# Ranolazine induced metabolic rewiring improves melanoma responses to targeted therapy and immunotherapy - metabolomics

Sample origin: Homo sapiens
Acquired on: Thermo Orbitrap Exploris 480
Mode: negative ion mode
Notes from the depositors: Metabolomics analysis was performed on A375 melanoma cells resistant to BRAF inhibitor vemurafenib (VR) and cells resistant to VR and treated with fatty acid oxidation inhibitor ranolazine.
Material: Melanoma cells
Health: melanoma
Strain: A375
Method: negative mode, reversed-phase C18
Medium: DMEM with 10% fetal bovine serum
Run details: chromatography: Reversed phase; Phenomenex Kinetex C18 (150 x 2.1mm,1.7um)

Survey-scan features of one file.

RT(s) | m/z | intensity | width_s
34 | 442.017 | 1.7e6 | 5
34 | 96.970 | 6.9e6 | 1
34 | 565.048 | 4.5e6 | 5
34 | 613.140 | 1.0e6 | 5
34 | 282.953 | 7.9e5 | 3
35 | 191.020 | 1.0e7 | 2
35 | 521.983 | 1.8e6 | 6
35 | 83.025 | 1.5e6 | 2
35 | 194.946 | 1.3e7 | 1
35 | 275.017 | 1.2e6 | 5
35 | 133.014 | 1.7e7 | 2
35 | 308.006 | 1.5e6 | 3
35 | 566.051 | 8.3e5 | 4
36 | 184.986 | 8.9e6 | 2
36 | 132.946 | 5.7e6 | 2
36 | 134.943 | 2.9e6 | 1
36 | 134.895 | 2.0e6 | 2
36 | 503.959 | 8.5e5 | 3
36 | 176.936 | 2.9e7 | 1
36 | 174.041 | 2.4e7 | 1
36 | 405.982 | 2.2e6 | 3
36 | 111.009 | 1.4e6 | 1
36 | 89.024 | 1.2e6 | 1
36 | 166.975 | 1.1e6 | 4
36 | 136.892 | 8.5e5 | 4
36 | 96.970 | 1.4e8 | 1
36 | 78.959 | 1.8e7 | 3
36 | 184.986 | 9.6e6 | 2
36 | 188.056 | 5.3e6 | 1
36 | 259.022 | 2.8e6 | 4
36 | 356.999 | 1.4e6 | 3
36 | 282.963 | 1.3e6 | 3
36 | 147.030 | 1.1e6 | 3
37 | 191.020 | 4.7e7 | 2
37 | 133.014 | 3.9e7 | 2
37 | 175.044 | 2.9e6 | 3
37 | 115.004 | 2.2e6 | 2
37 | 89.024 | 1.9e6 | 2
37 | 147.049 | 1.6e6 | 3
37 | 173.009 | 1.3e6 | 3
37 | 505.988 | 1.4e7 | 7
37 | 188.056 | 5.4e6 | 2
37 | 202.079 | 2.6e6 | 6
37 | 158.925 | 1.8e6 | 2
37 | 227.400 | 1.2e6 | 4
37 | 114.020 | 9.3e5 | 3
37 | 273.038 | 8.4e5 | 2
37 | 194.946 | 7.3e7 | 2
37 | 176.936 | 4.9e7 | 2
37 | 292.923 | 2.2e7 | 2
37 | 390.900 | 5.0e6 | 2
37 | 168.991 | 4.5e6 | 4
37 | 306.077 | 2.5e6 | 2
37 | 603.966 | 2.0e6 | 3
37 | 488.877 | 1.7e6 | 2
37 | 671.943 | 1.3e6 | 2
37 | 364.944 | 9.3e5 | 3
37 | 130.051 | 7.7e5 | 3
37 | 266.968 | 3.1e6 | 3
37 | 244.023 | 3.0e6 | 2
37 | 573.967 | 2.3e6 | 2
37 | 132.030 | 1.8e6 | 3
37 | 196.895 | 1.1e6 | 4
38 | 96.970 | 1.8e8 | 2
38 | 191.020 | 4.4e7 | 1
38 | 378.013 | 2.1e6 | 2
38 | 229.012 | 9.3e5 | 3
38 | 132.946 | 4.4e7 | 2
38 | 146.046 | 2.5e7 | 3
38 | 78.959 | 2.1e7 | 1
38 | 134.943 | 1.6e7 | 2
38 | 308.099 | 6.2e6 | 1
38 | 314.905 | 4.0e6 | 1
38 | 412.882 | 3.7e6 | 1
38 | 280.036 | 2.9e6 | 2
38 | 168.043 | 2.6e6 | 2
38 | 218.035 | 2.3e6 | 1
38 | 135.030 | 2.3e6 | 1
38 | 171.006 | 1.9e6 | 3
38 | 128.035 | 1.5e6 | 3
38 | 220.032 | 8.6e5 | 1
38 | 92.928 | 2.9e7 | 1
38 | 94.925 | 1.9e7 | 1
38 | 156.925 | 6.2e6 | 1
38 | 274.887 | 3.5e6 | 1
38 | 198.918 | 2.0e6 | 1
38 | 163.840 | 1.9e6 | 1
38 | 165.837 | 1.5e6 | 1
38 | 266.005 | 8.9e5 | 1
38 | 167.834 | 7.6e5 | 1
38 | 92.928 | 6.8e7 | 1
38 | 154.928 | 1.7e7 | 1
38 | 215.033 | 1.6e7 | 2
38 | 212.887 | 7.8e6 | 1
38 | 214.884 | 5.2e6 | 1
38 | 272.843 | 4.0e6 | 1
38 | 204.004 | 1.7e6 | 1
38 | 162.842 | 1.0e6 | 1
38 | 225.986 | 8.2e5 | 1
38 | 216.881 | 8.2e5 | 1
39 | 268.801 | 2.4e7 | 1
39 | 270.798 | 1.5e7 | 1
39 | 266.804 | 1.4e7 | 1
39 | 152.884 | 8.9e6 | 1
39 | 150.887 | 8.6e6 | 1
39 | 210.842 | 7.8e6 | 1
39 | 326.760 | 7.3e6 | 1
39 | 502.633 | 6.2e6 | 1
39 | 442.677 | 5.9e6 | 1
39 | 208.845 | 5.8e6 | 1
39 | 444.674 | 5.8e6 | 1
39 | 328.757 | 5.6e6 | 1
39 | 272.795 | 5.5e6 | 1
39 | 384.718 | 4.9e6 | 1
39 | 386.715 | 4.6e6 | 1
39 | 446.671 | 4.0e6 | 1
39 | 270.845 | 3.7e6 | 1
39 | 324.763 | 3.7e6 | 1
39 | 212.839 | 3.7e6 | 1
39 | 330.801 | 3.6e6 | 1
39 | 154.881 | 2.9e6 | 1
39 | 234.869 | 2.5e6 | 1
39 | 328.804 | 2.5e6 | 1
39 | 330.754 | 2.4e6 | 1
39 | 388.760 | 2.2e6 | 1
39 | 388.712 | 2.2e6 | 1
39 | 382.721 | 2.1e6 | 1
39 | 440.680 | 2.0e6 | 1
39 | 386.763 | 1.6e6 | 1
39 | 332.798 | 1.6e6 | 1
39 | 586.615 | 1.6e6 | 1
39 | 352.783 | 1.6e6 | 1
39 | 390.757 | 1.5e6 | 1
39 | 236.866 | 1.5e6 | 1
39 | 528.656 | 1.4e6 | 1
39 | 526.659 | 1.4e6 | 1
39 | 410.742 | 1.3e6 | 1
39 | 292.827 | 1.2e6 | 1
39 | 294.824 | 1.2e6 | 1
39 | 274.840 | 1.1e6 | 1
39 | 497.678 | 9.1e5 | 1
39 | 274.792 | 8.3e5 | 1
39 | 412.739 | 8.1e5 | 1
39 | 92.928 | 9.1e7 | 1
39 | 94.925 | 6.0e7 | 1
39 | 89.024 | 1.1e7 | 2
39 | 116.972 | 4.1e6 | 1
39 | 350.786 | 1.3e6 | 1
39 | 108.902 | 8.6e5 | 1
39 | 146.983 | 2.6e6 | 1
39 | 292.845 | 2.5e6 | 1
39 | 278.830 | 2.0e6 | 1
39 | 276.833 | 1.5e6 | 1
39 | 234.887 | 1.5e6 | 1
39 | 232.890 | 1.4e6 | 1
40 | 116.972 | 1.8e7 | 2
40 | 306.077 | 1.2e7 | 2
40 | 102.957 | 9.3e6 | 1
40 | 328.059 | 4.4e6 | 1
40 | 338.937 | 3.5e6 | 1
40 | 171.027 | 3.4e6 | 1
40 | 104.954 | 2.9e6 | 2
40 | 324.922 | 2.0e6 | 1
40 | 316.890 | 1.9e6 | 1
40 | 314.893 | 1.8e6 | 1
40 | 256.934 | 1.7e6 | 1
40 | 386.017 | 1.7e6 | 1
40 | 300.877 | 1.3e6 | 1
40 | 326.919 | 1.3e6 | 1
40 | 302.874 | 1.2e6 | 1
40 | 396.896 | 1.2e6 | 1
40 | 242.918 | 1.1e6 | 1
40 | 258.931 | 1.1e6 | 1
40 | 176.010 | 1.0e6 | 1
40 | 384.877 | 1.0e6 | 1
40 | 157.012 | 9.6e5 | 1
40 | 258.913 | 9.6e5 | 1
40 | 340.916 | 7.5e5 | 1
40 | 280.979 | 5.6e6 | 2
40 | 348.966 | 3.7e6 | 2
40 | 181.072 | 3.0e6 | 1
40 | 266.963 | 2.7e6 | 2
40 | 420.940 | 2.2e6 | 1
40 | 178.973 | 1.8e6 | 3
40 | 406.925 | 1.6e6 | 1
40 | 198.976 | 1.4e6 | 2
40 | 422.937 | 1.3e6 | 1
40 | 118.051 | 1.2e6 | 2
40 | 502.944 | 1.1e6 | 2
40 | 408.922 | 9.7e5 | 1
40 | 186.038 | 9.6e5 | 1
40 | 164.957 | 9.5e5 | 2
40 | 410.062 | 9.4e5 | 1
40 | 570.931 | 9.2e5 | 1
40 | 488.928 | 8.9e5 | 2
40 | 225.062 | 8.5e5 | 4
40 | 75.009 | 8.4e5 | 2
40 | 504.940 | 8.0e5 | 1
40 | 396.046 | 7.9e5 | 1
40 | 170.043 | 7.7e5 | 1
40 | 362.982 | 5.9e6 | 2
40 | 444.985 | 4.2e6 | 3
40 | 430.969 | 3.1e6 | 2
40 | 526.988 | 2.8e6 | 3
40 | 179.056 | 2.3e6 | 4
40 | 512.972 | 1.8e6 | 3
40 | 608.991 | 1.6e6 | 3
40 | 282.958 | 1.5e6 | 3
40 | 364.961 | 1.2e6 | 4
40 | 334.951 | 1.1e6 | 2
40 | 260.976 | 1.1e6 | 3
40 | 584.947 | 9.3e5 | 1
40 | 446.964 | 8.8e5 | 5
40 | 350.945 | 7.7e5 | 3
40 | 127.001 | 2.1e7 | 2
40 | 83.025 | 2.0e6 | 2
40 | 594.975 | 1.5e6 | 3
40 | 88.040 | 1.3e6 | 2
40 | 212.065 | 1.3e6 | 1
40 | 416.953 | 8.8e5 | 3
41 | 662.102 | 1.4e6 | 1
41 | 114.056 | 1.0e6 | 1
41 | 218.103 | 9.6e6 | 1
41 | 116.072 | 4.9e6 | 1
41 | 184.059 | 2.1e6 | 1
41 | 403.556 | 1.6e6 | 1
41 | 174.030 | 1.0e6 | 1
41 | 130.087 | 8.9e6 | 1
41 | 212.090 | 7.8e6 | 1
41 | 198.075 | 6.5e6 | 1
41 | 142.020 | 3.2e6 | 3
41 | 300.107 | 2.1e6 | 1
41 | 376.097 | 1.9e6 | 1
41 | 362.081 | 1.9e6 | 1
41 | 294.094 | 1.8e6 | 1
41 | 280.078 | 1.7e6 | 1
41 | 444.084 | 1.6e6 | 1
41 | 458.100 | 1.5e6 | 1
41 | 526.087 | 1.2e6 | 1
41 | 540.103 | 1.0e6 | 1
41 | 215.092 | 9.6e5 | 1
41 | 286.091 | 9.1e5 | 1
41 | 382.110 | 8.7e5 | 1
41 | 348.065 | 7.8e5 | 1
41 | 608.091 | 7.5e5 | 1
42 | 690.994 | 1.1e6 | 4
42 | 676.978 | 8.3e5 | 4
42 | 127.001 | 2.7e7 | 2
42 | 387.026 | 2.3e7 | 8
42 | 469.029 | 1.5e7 | 4
42 | 373.010 | 1.3e7 | 8
42 | 291.007 | 1.2e7 | 8
42 | 551.032 | 1.1e7 | 4
42 | 455.014 | 9.7e6 | 5
42 | 537.017 | 7.2e6 | 4
42 | 633.035 | 6.2e6 | 4
42 | 112.986 | 4.9e6 | 11
42 | 619.020 | 4.7e6 | 4
42 | 209.004 | 4.2e6 | 9
42 | 358.995 | 4.0e6 | 8
42 | 715.039 | 3.7e6 | 4
42 | 485.003 | 1.9e6 | 4
42 | 239.077 | 1.5e6 | 5
42 | 649.010 | 1.3e6 | 4
42 | 634.994 | 1.1e6 | 4
42 | 388.984 | 1.0e6 | 7
42 | 344.979 | 8.0e5 | 6
42 | 194.989 | 7.9e5 | 6
42 | 276.992 | 3.0e6 | 8
42 | 687.007 | 1.2e6 | 4
42 | 797.042 | 1.1e6 | 3
43 | 440.998 | 3.1e6 | 7
43 | 605.004 | 1.8e6 | 4
43 | 141.017 | 8.3e7 | 5
43 | 305.023 | 2.7e7 | 8
43 | 223.020 | 1.2e7 | 6
43 | 701.023 | 3.0e6 | 4
43 | 523.001 | 2.5e6 | 5
43 | 567.006 | 2.0e6 | 4
43 | 403.000 | 1.8e6 | 7
43 | 634.039 | 1.2e6 | 4
43 | 320.997 | 1.2e6 | 6
43 | 456.017 | 1.1e6 | 8
43 | 783.026 | 1.0e6 | 3
43 | 620.024 | 9.0e5 | 4
43 | 731.013 | 8.4e5 | 4
43 | 716.042 | 8.0e5 | 4
43 | 156.991 | 7.5e5 | 10
43 | 552.991 | 1.2e6 | 4
43 | 374.014 | 1.2e6 | 8
43 | 292.011 | 1.0e6 | 7
43 | 128.005 | 9.9e5 | 9
44 | 306.026 | 2.5e6 | 8
44 | 388.030 | 2.4e6 | 8
44 | 127.001 | 2.3e7 | 2
44 | 470.988 | 1.3e6 | 6
44 | 157.123 | 8.7e5 | 11
46 | 180.067 | 1.0e6 | 1
46 | 223.020 | 8.9e6 | 3
46 | 739.000 | 1.1e6 | 5
46 | 113.022 | 8.8e5 | 6
46 | 141.017 | 6.3e7 | 5
46 | 127.001 | 2.1e7 | 5
46 | 427.019 | 2.9e6 | 5
46 | 263.013 | 2.7e6 | 8
46 | 509.022 | 1.7e6 | 6
46 | 656.997 | 1.7e6 | 5
46 | 413.003 | 1.5e6 | 6
46 | 345.016 | 4.1e6 | 7
47 | 99.006 | 3.7e6 | 10
47 | 574.994 | 2.3e6 | 5
47 | 248.997 | 1.0e6 | 9
47 | 724.984 | 8.3e5 | 6
47 | 181.009 | 3.2e6 | 4
47 | 410.987 | 2.1e6 | 7
47 | 331.000 | 2.0e6 | 8
47 | 492.991 | 2.0e6 | 5
47 | 560.978 | 1.8e6 | 5
47 | 642.981 | 1.4e6 | 6
47 | 495.006 | 1.0e6 | 6
47 | 142.020 | 2.3e6 | 1
48 | 84.991 | 8.9e5 | 6
48 | 478.975 | 1.3e6 | 7
48 | 181.009 | 3.3e6 | 4
48 | 396.972 | 1.3e6 | 9
48 | 614.986 | 7.7e5 | 5
49 | 314.969 | 1.0e6 | 12
49 | 166.994 | 9.9e5 | 15
50 | 328.984 | 1.6e6 | 9
50 | 246.981 | 2.0e6 | 11
51 | 157.123 | 7.4e5 | 2
53 | 204.971 | 9.9e5 | 11
53 | 286.974 | 7.6e5 | 10
53 | 83.025 | 2.5e6 | 5
53 | 112.986 | 1.9e6 | 11
53 | 232.966 | 1.2e6 | 13
54 | 84.991 | 7.9e5 | 2
55 | 141.017 | 1.6e7 | 2
56 | 141.017 | 1.3e7 | 4
57 | 157.123 | 7.5e5 | 33
58 | 127.001 | 5.1e6 | 5
59 | 83.025 | 2.0e6 | 4
59 | 99.007 | 1.5e6 | 2
62 | 127.001 | 4.6e6 | 1
63 | 127.001 | 4.3e6 | 3
64 | 112.986 | 1.4e6 | 9
65 | 141.017 | 8.3e6 | 4
66 | 127.001 | 3.8e6 | 5
66 | 83.025 | 2.1e6 | 8
69 | 164.072 | 8.1e5 | 12
70 | 127.001 | 3.3e6 | 2
71 | 83.025 | 2.1e6 | 4
73 | 127.001 | 2.9e6 | 5
76 | 83.025 | 2.0e6 | 1
77 | 141.017 | 4.4e6 | 4
79 | 164.072 | 8.8e5 | 3
79 | 116.929 | 8.0e5 | 3
81 | 141.017 | 3.8e6 | 4
81 | 116.929 | 8.8e5 | 7
83 | 83.025 | 2.0e6 | 4
84 | 83.025 | 2.0e6 | 3
84 | 141.017 | 3.2e6 | 2
87 | 127.001 | 1.8e6 | 3
87 | 141.017 | 3.1e6 | 6
87 | 112.986 | 8.1e5 | 14
89 | 83.025 | 2.2e6 | 5
89 | 116.929 | 9.2e5 | 14
91 | 83.025 | 1.8e6 | 2
92 | 234.976 | 8.3e5 | 23
94 | 141.017 | 2.3e6 | 3
94 | 83.025 | 2.0e6 | 4
98 | 141.017 | 2.2e6 | 3
99 | 83.025 | 2.2e6 | 4
100 | 141.017 | 1.9e6 | 2
100 | 116.929 | 7.8e5 | 1
106 | 203.083 | 7.3e6 | 1
107 | 273.134 | 7.5e5 | 2
107 | 261.134 | 8.5e5 | 1
108 | 157.087 | 8.1e5 | 2
108 | 224.919 | 1.3e6 | 1
108 | 215.129 | 8.2e5 | 2
108 | 221.082 | 1.2e6 | 2
109 | 257.140 | 8.4e5 | 2
109 | 248.080 | 2.0e6 | 2
110 | 171.103 | 3.1e6 | 3
110 | 185.118 | 9.0e5 | 2
110 | 83.025 | 2.4e6 | 17
110 | 89.024 | 7.4e5 | 6
110 | 299.045 | 1.9e6 | 4
110 | 331.140 | 1.3e6 | 3
110 | 175.080 | 7.5e5 | 4
111 | 116.929 | 1.8e6 | 5
111 | 317.124 | 1.1e6 | 3
111 | 501.665 | 1.1e6 | 2
111 | 271.119 | 7.6e5 | 3
111 | 286.083 | 9.3e5 | 5
112 | 239.078 | 2.4e7 | 6
112 | 285.083 | 1.1e7 | 6
112 | 299.099 | 8.1e6 | 6
112 | 240.077 | 2.4e6 | 6
